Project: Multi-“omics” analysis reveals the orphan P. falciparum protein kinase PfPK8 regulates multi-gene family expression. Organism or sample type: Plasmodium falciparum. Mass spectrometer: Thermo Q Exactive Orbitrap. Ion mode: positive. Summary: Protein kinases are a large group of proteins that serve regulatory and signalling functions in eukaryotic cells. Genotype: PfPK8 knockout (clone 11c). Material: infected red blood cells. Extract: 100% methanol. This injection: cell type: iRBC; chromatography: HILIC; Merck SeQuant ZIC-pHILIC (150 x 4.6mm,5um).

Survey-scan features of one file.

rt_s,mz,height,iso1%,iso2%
429,284.222,2.4e5,-,-
429,1054.294,1.5e5,-,-
429,878.574,2.4e5,30,-
429,866.584,2.0e5,-,-
430,876.800,6.8e5,-,-
430,1030.803,1.8e5,-,-
430,686.571,1.4e5,-,-
430,688.492,1.3e5,-,-
430,206.139,1.2e5,-,-
431,903.820,2.6e5,-,-
431,419.316,1.7e5,-,-
431,688.587,1.6e5,-,-
432,883.609,7.1e5,37,-
432,854.575,5.3e5,-,-
432,900.799,4.6e5,-,-
432,606.553,3.1e5,36,-
432,813.551,2.6e5,-,-
433,880.591,6.4e5,55,-
433,899.789,3.0e5,-,-
433,902.815,2.7e5,-,-
433,763.532,2.5e5,-,-
433,810.528,1.6e5,-,-
433,1055.296,1.4e5,-,-
433,87.518,1.2e5,-,-
435,882.606,1.2e6,-,-
435,848.769,3.6e5,-,-
435,87.400,3.0e5,-,-
435,87.621,2.0e5,-,-
435,922.783,1.8e5,-,-
435,86.066,1.6e5,-,-
435,878.810,1.6e5,-,-
435,904.830,1.5e5,-,-
435,862.784,1.5e5,-,-
435,1131.311,1.4e5,-,-
435,1205.330,1.3e5,-,-
436,130.159,1.2e6,12,-
436,874.785,5.7e5,-,-
436,865.579,3.8e5,-,-
436,851.787,2.6e5,-,-
436,90.744,2.1e5,-,-
436,761.734,1.6e5,-,-
436,813.842,1.4e5,-,-
437,223.096,4.4e5,-,-
437,172.169,2.9e5,-,-
437,248.149,2.7e5,-,-
437,822.752,1.6e5,-,-
437,219.097,1.3e5,-,-
438,144.982,1.1e6,-,-
438,200.201,3.2e5,-,-
438,123.080,2.3e5,-,-
438,233.915,2.3e5,-,-
438,776.548,1.6e5,41,-
438,87.839,1.4e5,-,-
438,1202.334,1.4e5,-,-
438,601.517,1.3e5,-,-
439,762.530,4.1e5,-,-
439,453.343,1.4e5,-,-
440,355.064,2.3e5,-,-
440,130.086,1.7e5,-,-
441,276.196,2.1e5,-,-
442,130.966,3.8e5,-,-
442,476.251,1.3e5,-,-
442,868.592,1.3e5,-,-
443,146.980,6.2e5,-,-
443,530.282,3.0e5,-,-
444,812.544,2.9e5,-,-
444,90.745,2.3e5,-,-
446,403.271,1.3e5,-,-
447,760.440,1.3e5,-,-
448,177.127,4.6e5,-,-
448,251.164,2.6e5,-,-
448,177.091,2.1e5,-,-
448,269.194,1.3e5,-,-
448,115.075,1.5e5,-,-
448,139.075,1.5e5,-,-
448,265.180,1.4e5,-,-
450,843.729,5.0e5,64,-
450,87.400,2.1e5,-,-
450,177.055,2.0e5,-,-
450,288.181,1.9e5,-,-
450,239.106,1.7e5,-,-
450,185.117,1.5e5,-,-
450,187.126,1.4e5,-,-
452,841.715,9.5e5,-,-
452,761.644,2.0e5,-,-
452,632.525,1.3e5,-,-
452,246.170,1.3e5,-,-
453,637.559,1.7e5,-,-
453,187.096,1.5e5,-,-
454,149.023,1.4e6,10,-
454,801.684,1.3e6,45,-
454,90.409,1.0e6,-,-
454,169.086,6.7e5,-,-
454,90.633,6.4e5,-,-
454,195.065,5.8e5,-,-
454,789.675,5.2e5,-,-
454,90.521,4.9e5,-,-
454,842.719,4.8e5,-,-
454,827.700,4.6e5,56,-
454,829.715,4.2e5,50,-
454,839.700,4.1e5,-,-
454,818.713,4.0e5,-,-
454,90.745,3.3e5,-,-
454,234.134,3.2e5,-,-
454,304.176,3.1e5,-,-
454,157.086,2.4e5,-,-
454,642.598,2.4e5,-,-
454,232.154,2.3e5,-,-
454,336.201,2.2e5,-,-
454,90.185,2.1e5,-,-
454,760.731,1.7e5,-,-
454,276.181,1.7e5,-,-
454,292.176,1.6e5,-,-
454,141.091,1.6e5,-,-
454,627.433,1.6e5,-,-
454,301.249,1.5e5,-,-
454,322.186,1.5e5,-,-
454,276.144,1.5e5,-,-
454,257.138,1.5e5,-,-
454,123.100,1.5e5,-,-
454,320.207,1.4e5,-,-
454,156.175,1.2e5,-,-
455,215.128,2.0e5,-,-
455,285.254,1.4e5,-,-
455,111.080,1.3e5,-,-
456,87.518,2.8e5,-,-
456,87.400,1.4e5,-,-
457,813.845,2.5e5,-,-
457,840.704,2.2e5,-,-
457,332.207,1.3e5,-,-
457,87.294,1.2e5,-,-
458,809.653,2.6e5,-,-
458,130.966,2.4e5,-,-
458,262.165,2.4e5,-,-
458,87.630,1.6e5,-,-
458,376.233,1.5e5,-,-
458,97.065,1.4e5,-,-
459,437.410,3.4e5,28,-
460,799.668,8.7e5,48,-
460,318.191,3.0e5,-,-
460,87.519,2.8e5,-,-
460,207.124,2.0e5,-,-
460,797.653,1.4e5,-,-
461,759.637,1.4e6,34,-
461,757.622,5.8e5,26,-
461,171.101,3.6e5,-,-
461,378.212,3.4e5,-,-
461,334.186,3.3e5,-,-
461,773.653,3.3e5,-,-
461,183.102,3.2e5,-,-
461,290.160,2.9e5,-,-
461,192.138,2.8e5,-,-
461,783.638,2.5e5,-,-
461,239.149,2.5e5,-,-
461,745.621,2.4e5,-,-
461,233.915,2.3e5,-,-
461,235.913,2.2e5,-,-
461,188.128,2.1e5,-,-
461,260.149,2.1e5,-,-
461,715.574,1.9e5,-,-
461,278.160,1.8e5,-,-
461,184.066,1.8e5,-,-
461,153.091,1.7e5,-,-
461,227.128,1.6e5,-,-
461,240.142,1.6e5,-,-
461,831.698,1.5e5,-,-
461,229.144,1.5e5,-,-
461,313.176,1.5e5,-,-
461,109.101,1.3e5,-,-
461,186.149,1.3e5,-,-
461,113.060,1.2e5,-,-
461,195.139,1.2e5,-,-
462,729.590,1.5e6,51,-
462,717.590,1.4e6,43,17
462,218.139,6.9e5,-,-
462,129.102,3.4e5,-,-
462,312.217,3.4e5,-,-
462,155.107,3.3e5,-,-
462,328.260,2.4e5,-,-
462,362.217,2.3e5,-,-
462,175.892,2.3e5,-,-
462,173.117,2.2e5,-,-
462,201.160,2.1e5,-,-
462,211.133,2.0e5,-,-
462,256.165,1.9e5,-,-
462,393.311,1.9e5,-,-
462,114.091,1.6e5,-,-
462,175.096,1.6e5,-,-
462,156.175,1.5e5,-,-
462,246.134,1.3e5,-,-
463,189.113,5.4e5,-,-
463,313.249,3.6e5,-,-
463,256.176,2.6e5,-,-
463,184.075,2.5e5,-,-
463,115.086,2.0e5,-,-
464,230.248,1.3e6,-,-
464,195.149,1.1e6,-,-
464,428.373,9.9e5,-,-
464,198.149,8.7e5,-,-
464,387.196,7.4e5,-,-
464,389.291,4.8e5,-,-
464,250.118,4.7e5,-,-
464,226.144,4.2e5,-,-
464,314.244,4.0e5,-,-
464,151.032,3.4e5,-,-
464,274.165,3.3e5,-,-
464,201.112,3.1e5,-,-
464,244.191,2.8e5,-,-
464,202.217,2.1e5,-,-
465,520.339,9.1e5,-,-
465,439.328,8.9e5,-,-
465,138.091,7.2e5,-,-
465,213.160,5.7e5,-,-
465,671.089,5.7e5,-,-
465,343.332,5.1e5,-,-
465,649.513,4.5e5,-,-
466,583.323,1.1e6,-,-
466,483.325,1.1e6,-,-
466,422.410,9.8e5,-,-
466,670.867,9.5e5,-,-
466,468.344,8.9e5,-,-
466,636.404,8.6e5,-,-
466,645.407,7.4e5,-,-
466,354.079,6.1e5,-,-
466,315.227,4.7e5,-,-
466,555.412,3.7e5,-,-
466,599.320,3.3e5,-,-
466,456.305,2.9e5,-,-
467,695.509,1.5e6,-,-
467,451.327,1.5e6,-,-
467,467.325,1.3e6,-,-
467,113.334,1.3e6,-,-
467,457.339,1.2e6,-,-
467,423.431,1.1e6,-,-
467,357.238,1.1e6,-,-
467,169.876,1.1e6,-,-
467,667.512,1.0e6,-,-
467,428.312,1.0e6,-,-
467,461.857,1.0e6,-,-
467,132.102,1.0e6,-,-
467,473.333,1.0e6,-,-
467,168.123,9.5e5,-,-
467,677.495,9.4e5,-,-
467,527.250,9.3e5,-,-
467,396.395,9.1e5,-,-
467,510.391,8.7e5,-,-
467,100.076,8.5e5,-,-
467,244.263,7.4e5,-,-
467,478.293,7.4e5,-,-
467,324.228,7.3e5,-,-
467,471.321,5.2e5,-,-
467,437.312,3.6e5,-,-
467,211.144,3.2e5,-,-
467,100.109,2.4e5,-,-
468,456.246,1.5e6,-,-
468,360.362,1.3e6,-,-
468,124.087,1.3e6,-,-
468,500.271,1.3e6,-,-
468,325.358,1.2e6,-,-
468,298.310,1.0e6,-,-
468,494.360,8.5e5,-,-
468,393.223,8.4e5,-,-
468,230.139,7.9e5,-,-
468,327.381,7.5e5,-,-
468,272.295,4.1e5,-,-
468,187.144,4.0e5,-,-
468,343.222,3.5e5,-,-
468,654.014,3.5e5,-,-
468,223.108,3.4e5,-,-
468,330.337,3.3e5,-,-
468,100.112,3.2e5,-,-
468,671.924,3.1e5,-,-
468,91.053,2.3e5,-,-
469,189.123,1.3e6,-,-
469,244.154,1.2e6,-,-
469,203.139,1.2e6,-,-
469,214.253,1.1e6,-,-
469,334.259,8.8e5,-,-
469,465.345,7.9e5,-,-
469,671.724,7.6e5,-,-
469,525.881,7.5e5,-,-
469,478.323,7.3e5,-,-
469,334.752,5.5e5,-,-
469,368.229,4.3e5,-,-
469,442.266,1.3e6,-,-
469,520.240,1.1e6,-,-
469,239.139,1.0e6,-,-
469,85.064,6.8e5,-,-
469,351.251,6.2e5,-,-
469,452.312,5.2e5,-,-
469,632.001,4.1e5,-,-
469,190.108,4.1e5,-,-
469,343.306,2.7e5,-,-
469,225.160,2.1e5,-,-
470,340.303,9.1e5,-,-
470,339.252,6.9e5,-,-
470,801.684,4.2e5,-,-
470,258.181,3.9e5,-,-
470,810.597,3.5e5,-,-
470,812.671,2.8e5,-,-
471,271.075,4.6e5,-,-
471,256.639,4.2e5,-,-
471,791.631,3.9e5,-,-
471,640.906,3.7e5,-,-
471,265.645,3.6e5,-,-
471,841.715,3.3e5,-,-
471,669.938,2.8e5,73,-
471,172.097,2.3e5,-,-
471,880.590,2.2e5,-,-
472,774.599,7.1e5,-,-
472,785.587,2.8e5,-,-
472,90.633,1.7e5,-,-
473,116.071,3.5e5,-,-
473,785.652,2.7e5,-,-
473,235.172,2.6e5,-,-
473,331.650,1.2e5,-,-
474,636.605,1.4e5,-,-
475,748.578,5.9e5,-,-
475,745.557,5.1e5,-,-
475,782.568,3.5e5,-,-
475,883.610,3.5e5,-,-
475,776.612,2.7e5,-,-
475,692.522,2.6e5,-,-
475,770.567,2.3e5,-,-
475,276.196,2.0e5,-,-
475,90.633,1.7e5,-,-
475,156.175,1.6e5,-,-
475,818.711,1.5e5,-,-
475,257.150,1.5e5,-,-
475,472.241,1.4e5,-,-
476,147.076,1.2e6,-,-
476,299.081,9.0e5,14,-
476,735.573,8.9e5,23,-
476,784.584,5.4e5,-,-
476,204.123,2.7e5,-,-
476,306.307,2.5e5,-,-
476,794.568,2.1e5,54,-
476,842.718,2.0e5,-,-
476,843.728,1.8e5,-,-
476,839.697,1.4e5,-,-
476,141.091,1.3e5,-,-
476,300.326,1.3e5,-,-
476,393.289,1.3e5,-,-
476,195.065,1.2e5,-,-
477,310.140,1.1e6,22,-
477,732.553,7.3e5,42,-
477,101.071,5.4e5,-,-
477,163.042,4.0e5,-,-
477,87.624,3.3e5,-,-
477,740.520,3.1e5,-,-
477,772.583,1.8e5,-,-
477,87.735,1.5e5,-,-
477,220.137,1.5e5,-,-
477,212.952,1.4e5,-,-
478,638.572,8.9e5,43,-
478,716.521,4.7e5,39,-
478,636.556,4.1e5,40,-
478,808.584,3.2e5,42,-
478,130.966,2.8e5,-,-
478,743.541,2.4e5,-,-
478,262.165,2.1e5,-,-
478,90.409,2.1e5,-,-
478,404.200,1.8e5,-,-
478,789.674,1.7e5,-,-
478,194.118,1.7e5,-,-
478,706.536,1.5e5,-,-
478,122.081,1.4e5,-,-
479,149.023,9.0e5,-,-
479,612.556,8.3e5,46,18
479,171.113,7.8e5,-,-
479,640.587,7.6e5,49,-
479,775.604,3.3e5,-,-
479,636.502,2.3e5,-,-
479,162.076,1.7e5,-,-
479,195.123,1.7e5,-,-
479,714.506,1.6e5,-,-
479,241.155,1.4e5,-,-
479,224.128,1.4e5,-,-
480,100.076,8.5e5,-,-
480,340.304,5.3e5,-,-
480,169.086,4.2e5,-,-
480,340.225,3.5e5,-,-
480,171.102,3.0e5,-,-
480,87.624,2.9e5,-,-
480,200.201,2.8e5,-,-
480,378.212,2.7e5,-,-
480,756.552,2.5e5,48,-
480,812.543,2.5e5,-,-
480,749.585,2.1e5,-,-
480,610.540,2.1e5,58,-
480,314.342,2.0e5,-,-
480,348.774,1.7e5,-,-
480,300.278,1.5e5,56,-
480,283.140,1.3e5,-,-
481,144.982,1.1e6,-,-
481,166.050,4.4e5,-,-
481,188.128,2.3e5,-,-
481,443.269,1.8e5,-,-
481,741.524,1.8e5,-,-
481,302.565,1.7e5,-,-
